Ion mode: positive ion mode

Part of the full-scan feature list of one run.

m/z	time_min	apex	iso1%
217.114	15.76	1.0e1	-
756.739	15.76	8.1e0	-
512.524	15.77	3.8e1	-
633.633	15.77	2.4e1	-
514.543	15.77	1.7e1	-
565.550	15.78	3.4e1	-
560.518	15.78	2.5e1	-
245.887	15.78	2.1e1	-
535.508	15.78	1.9e1	-
681.726	15.78	1.0e1	-
557.481	15.78	9.9e0	-
579.579	15.79	3.8e1	-
662.649	15.79	3.2e1	-
581.582	15.79	3.2e1	-
597.501	15.79	1.2e1	-
113.972	15.79	1.0e1	-
695.711	15.79	8.8e0	-
646.634	15.80	4.2e1	-
648.653	15.80	3.5e1	-
610.634	15.80	3.5e1	55
142.995	15.80	2.8e1	-
676.689	15.80	2.8e1	-
484.488	15.80	2.2e1	-
625.651	15.80	1.7e1	-
136.028	15.80	1.2e1	-
494.806	15.80	8.1e0	-
650.673	15.80	3.7e1	-
110.021	15.80	2.0e1	-
511.508	15.80	1.7e1	-
548.518	15.81	3.7e1	-
574.549	15.81	3.7e1	-
589.555	15.81	2.4e1	-
763.467	15.81	1.9e1	-
682.656	15.81	1.9e1	-
500.522	15.81	1.1e1	-
530.520	15.81	8.1e0	-
510.517	15.82	3.7e1	-
565.561	15.82	3.7e1	-
223.994	15.82	3.6e1	-
662.675	15.82	3.3e1	58
498.508	15.82	2.7e1	-
641.589	15.82	1.2e1	-
709.707	15.82	1.0e1	-
102.516	15.82	1.0e1	-
644.613	15.83	3.6e1	-
623.652	15.83	2.0e1	-
687.657	15.83	1.3e1	-
489.434	15.83	4.1e0	-
602.573	15.84	4.1e1	-
553.552	15.84	3.5e1	-
245.890	15.84	2.1e1	-
102.094	15.84	1.6e1	-
464.407	15.84	8.1e0	-
618.610	15.85	4.5e1	-
927.258	15.85	2.5e1	-
727.688	15.85	1.4e1	-
585.529	15.85	1.3e1	-
707.742	15.85	8.1e0	-
190.909	15.85	6.8e0	-
764.454	15.85	6.1e0	-
639.174	15.86	1.2e1	-
124.092	15.86	5.1e0	-
615.566	15.86	2.2e1	-
558.514	15.86	2.0e1	-
413.279	15.86	1.5e1	-
530.482	15.86	9.1e0	-
494.466	15.87	2.1e1	-
713.656	15.87	7.1e0	-
591.578	15.88	3.7e1	-
648.654	15.88	3.7e1	-
600.553	15.88	3.0e1	-
572.533	15.88	2.3e1	-
136.023	15.88	1.5e1	-
482.833	15.88	6.1e0	-
636.642	15.89	4.1e1	-
616.592	15.89	3.4e1	-
575.534	15.89	2.8e1	-
688.682	15.89	2.8e1	-
526.545	15.89	2.8e1	-
690.687	15.89	2.4e1	-
157.089	15.89	1.4e1	-
746.759	15.89	1.4e1	-
140.963	15.89	1.2e1	-
685.666	15.89	6.1e0	-
607.601	15.90	4.0e1	-
696.626	15.90	1.9e1	-
712.666	15.90	1.6e1	-
217.101	15.90	1.1e1	-
588.553	15.91	4.2e1	-
579.577	15.91	3.0e1	-
110.023	15.91	2.3e1	-
182.201	15.91	2.0e1	-
156.993	15.91	6.1e0	-
103.962	15.91	2.6e1	-
598.639	15.91	1.7e1	-
456.455	15.91	8.1e0	-
522.514	15.92	3.9e1	-
664.680	15.92	3.6e1	-
708.727	15.92	1.3e1	-
407.333	15.92	8.9e0	-
141.000	15.93	3.6e1	-
145.964	15.93	2.2e1	-
165.994	15.93	1.6e1	-
136.026	15.93	1.4e1	-
101.508	15.93	1.2e1	-
504.477	15.93	8.7e0	-
624.639	15.94	4.5e1	52
575.549	15.94	2.5e1	-
186.987	15.94	2.2e1	-
685.649	15.94	1.5e1	-
718.627	15.94	1.2e1	-
443.330	15.94	1.0e1	-
674.665	15.95	3.4e1	59
546.518	15.95	3.1e1	-
642.595	15.95	2.4e1	-
525.527	15.95	2.3e1	-
573.514	15.95	1.7e1	-
760.799	15.95	7.1e0	-
624.655	15.96	4.3e1	-
574.542	15.96	3.7e1	-
589.560	15.96	3.0e1	-
512.525	15.96	2.8e1	-
706.731	15.96	1.9e1	-
537.518	15.96	1.8e1	-
505.471	15.96	1.0e1	-
575.423	15.96	8.1e0	-
141.967	15.97	4.3e1	-
635.642	15.97	2.6e1	-
659.627	15.97	2.0e1	-
528.564	15.97	2.0e1	-
522.505	15.97	3.9e1	-
146.985	15.97	3.7e1	-
577.561	15.97	3.6e1	-
617.597	15.97	2.7e1	-
649.653	15.97	2.5e1	-
702.657	15.97	2.2e1	-
690.696	15.97	2.1e1	-
701.651	15.97	1.3e1	-
645.616	15.98	2.1e1	-
115.969	15.98	1.5e1	-
113.972	15.98	1.2e1	-
746.773	15.98	7.1e0	-
562.546	15.99	3.9e1	-
684.658	15.99	2.1e1	-
145.960	15.99	1.7e1	-
619.456	15.99	1.1e1	-
599.641	15.99	1.0e1	-
621.623	16.00	3.1e1	-
482.472	16.00	2.4e1	-
492.456	16.00	2.1e1	-
186.991	16.01	2.3e1	-
688.689	16.01	2.1e1	-
171.158	16.01	1.2e1	-
742.722	16.01	1.2e1	-
138.985	16.01	1.1e1	-
182.969	16.02	4.5e1	-
630.615	16.02	3.6e1	-
692.703	16.02	3.0e1	-
569.589	16.02	2.8e1	-
628.587	16.02	2.7e1	-
549.520	16.02	2.2e1	-
521.499	16.02	1.9e1	-
720.723	16.02	1.5e1	-
493.467	16.02	1.4e1	-
301.150	16.02	9.1e0	-
658.636	16.02	3.5e1	-
146.988	16.02	2.9e1	-
575.521	16.02	2.2e1	-
293.294	16.02	1.7e1	-
470.477	16.02	1.5e1	-
105.959	16.02	9.0e0	-
648.640	16.03	3.8e1	-
500.526	16.03	1.8e1	-
714.705	16.03	1.4e1	-
149.938	16.03	7.1e0	-
763.469	16.03	7.1e0	-
602.581	16.04	4.2e1	-
662.662	16.04	4.2e1	63
638.667	16.04	4.1e1	-
595.604	16.04	3.5e1	-
496.489	16.04	2.7e1	-
142.993	16.04	1.8e1	-
707.507	16.04	8.2e0	-
539.545	16.05	3.3e1	-
563.534	16.06	3.2e1	-
587.537	16.06	2.6e1	-
716.708	16.06	1.7e1	-
641.585	16.06	1.6e1	-
241.893	16.06	1.4e1	-
510.515	16.07	3.6e1	-
678.703	16.07	3.0e1	-
523.512	16.07	1.7e1	-
136.025	16.07	1.4e1	-
149.027	16.07	1.1e1	-
771.731	16.07	8.1e0	-
141.968	16.08	4.3e1	-
593.588	16.08	3.6e1	-
688.671	16.08	3.0e1	-
633.623	16.08	2.9e1	-
589.550	16.08	2.6e1	-
706.719	16.08	1.8e1	-
384.348	16.08	1.3e1	-
505.457	16.08	1.0e1	-
526.441	16.08	8.7e0	-
617.585	16.08	2.5e1	-
535.509	16.08	2.2e1	-
542.573	16.08	1.8e1	-
413.280	16.08	1.7e1	-
682.615	16.08	1.2e1	-
562.552	16.09	4.2e1	-
715.206	16.09	2.7e1	-
406.345	16.09	2.5e1	-
570.602	16.09	2.3e1	-
655.583	16.09	1.3e1	-
630.604	16.10	4.5e1	-
540.556	16.10	4.0e1	-
103.961	16.10	2.7e1	-
661.655	16.10	2.0e1	-
511.521	16.10	1.9e1	-
644.622	16.11	3.7e1	-
510.503	16.11	3.0e1	-
521.491	16.11	2.1e1	-
645.617	16.11	1.9e1	-
597.604	16.11	1.8e1	-
113.971	16.11	1.0e1	-
647.628	16.12	2.6e1	-
665.674	16.12	2.3e1	-
555.568	16.12	2.2e1	-
124.092	16.12	8.1e0	-
624.641	16.13	4.2e1	-
619.604	16.13	3.7e1	-
676.668	16.13	3.6e1	61
704.692	16.13	2.1e1	-
115.967	16.13	9.1e0	-
101.012	16.13	8.1e0	-
551.550	16.13	2.8e1	-
508.503	16.13	2.3e1	-
601.560	16.13	1.9e1	-
639.661	16.13	1.7e1	-
708.720	16.13	1.2e1	-
114.019	16.13	9.1e0	-
562.538	16.14	4.5e1	-
581.586	16.14	4.2e1	-
549.523	16.14	2.5e1	-
569.589	16.14	2.3e1	-
716.708	16.14	1.7e1	-
596.615	16.15	4.5e1	-
548.527	16.15	3.9e1	-
567.571	16.15	3.8e1	-
638.672	16.15	3.2e1	-
406.345	16.15	2.5e1	-
532.493	16.15	2.4e1	-
688.689	16.15	2.2e1	-
611.638	16.15	2.1e1	-
182.199	16.15	1.9e1	-
504.445	16.15	9.1e0	-
588.552	16.16	4.5e1	-
686.660	16.16	2.4e1	-
670.619	16.16	1.8e1	-
319.309	16.17	3.7e1	-
586.540	16.17	3.2e1	-
690.681	16.17	2.8e1	-
640.573	16.17	1.8e1	-
101.971	16.17	5.1e0	-
140.967	16.18	8.1e0	-
576.561	16.19	4.6e1	-
632.631	16.19	4.3e1	-
184.988	16.19	3.6e1	-
644.624	16.19	3.4e1	-
678.680	16.19	2.3e1	-
105.961	16.19	1.5e1	-
615.558	16.19	2.4e1	-
680.698	16.19	2.2e1	-
634.644	16.20	4.5e1	-
636.636	16.20	3.6e1	-
588.557	16.20	3.5e1	-
720.735	16.20	1.7e1	-
534.514	16.21	4.0e1	-
660.654	16.21	3.8e1	-
141.004	16.21	2.7e1	-
642.593	16.21	2.4e1	-
494.481	16.21	2.0e1	-
598.525	16.21	1.4e1	-
139.993	16.22	4.6e1	-
664.679	16.22	4.2e1	-
101.512	16.22	9.7e0	-
616.594	16.23	4.2e1	-
577.546	16.23	3.2e1	-
657.604	16.23	1.6e1	-
142.993	16.23	1.4e1	-
166.001	16.23	1.2e1	-
639.168	16.23	7.1e0	-
465.414	16.23	6.3e0	-
607.603	16.24	3.7e1	-
616.583	16.24	3.4e1	-
658.632	16.24	3.4e1	-
522.505	16.24	3.0e1	-
631.601	16.24	2.7e1	-
628.589	16.24	2.7e1	-
654.626	16.24	2.5e1	-
629.578	16.24	2.5e1	-
223.995	16.24	1.6e1	-
228.203	16.24	9.1e0	-
141.964	16.24	4.3e1	-
646.624	16.24	4.1e1	-
406.338	16.24	2.4e1	-
640.582	16.24	1.9e1	-
528.554	16.24	1.4e1	-
464.436	16.24	9.1e0	-
632.618	16.25	4.2e1	-
652.687	16.25	3.1e1	-
506.465	16.25	2.4e1	-
600.547	16.25	2.1e1	-
535.498	16.25	2.0e1	-
555.573	16.25	2.0e1	-
541.561	16.25	1.7e1	-
391.294	16.25	1.2e1	-
102.072	16.25	1.1e1	-
101.013	16.25	7.9e0	-
596.619	16.26	4.5e1	-
579.573	16.26	4.3e1	-
581.583	16.26	4.2e1	-
615.571	16.26	2.2e1	-
584.613	16.26	1.8e1	-
171.155	16.26	1.4e1	-
666.689	16.27	2.9e1	-
613.551	16.27	1.6e1	-
521.505	16.28	1.8e1	-
687.674	16.28	1.5e1	-
519.485	16.28	1.3e1	-
500.513	16.28	9.2e0	-
621.619	16.29	3.7e1	-
593.590	16.29	3.5e1	-
651.675	16.29	3.1e1	-
678.698	16.29	2.5e1	-
443.351	16.29	1.4e1	-
927.251	16.29	1.4e1	-
667.703	16.29	1.3e1	-
157.090	16.29	1.2e1	-
245.891	16.29	1.1e1	-
241.888	16.29	8.8e0	-
602.569	16.30	3.7e1	-
610.635	16.30	3.6e1	-
674.659	16.30	3.3e1	-
103.960	16.30	2.7e1	-
702.684	16.30	2.3e1	-
698.646	16.30	2.1e1	-
518.476	16.30	1.6e1	-
413.283	16.30	1.5e1	-
185.113	16.30	1.0e1	-
546.512	16.30	3.1e1	-
647.632	16.30	3.0e1	-
686.645	16.30	2.2e1	-
336.332	16.30	1.9e1	-
484.485	16.30	1.9e1	-
744.718	16.30	1.7e1	-
714.705	16.30	1.6e1	-
136.029	16.30	1.4e1	-
680.618	16.30	1.3e1	-
505.453	16.30	1.2e1	-
557.483	16.30	1.0e1	-
456.471	16.30	7.1e0	-
656.611	16.31	2.2e1	-
573.523	16.31	2.0e1	-
726.678	16.31	1.8e1	-
517.454	16.31	1.1e1	-
633.613	16.32	3.1e1	-
574.545	16.32	2.9e1	-
199.184	16.32	8.1e0	-
112.117	16.32	7.1e0	-
581.578	16.33	3.0e1	-
574.535	16.33	2.7e1	-
638.675	16.33	2.7e1	-
512.531	16.33	2.5e1	-
692.703	16.33	2.2e1	-
145.958	16.33	1.3e1	-
719.699	16.33	1.2e1	-
110.024	16.33	7.1e0	-
182.197	16.34	2.7e1	-
575.538	16.34	2.4e1	-
523.523	16.34	2.0e1	-
516.469	16.34	1.1e1	-
485.348	16.34	8.9e0	-
138.980	16.34	7.4e0	-
536.524	16.35	3.5e1	-
624.646	16.35	3.3e1	-
498.505	16.35	2.1e1	48
443.332	16.35	1.5e1	-
774.728	16.35	8.1e0	-
562.547	16.35	3.9e1	-
632.621	16.35	3.8e1	-
616.576	16.35	3.8e1	-
605.577	16.35	3.5e1	-
141.002	16.35	2.2e1	-
629.589	16.35	2.0e1	-
506.473	16.35	1.7e1	-
509.497	16.35	1.6e1	-
690.670	16.36	3.1e1	-
551.541	16.36	2.3e1	-
171.153	16.36	9.1e0	-
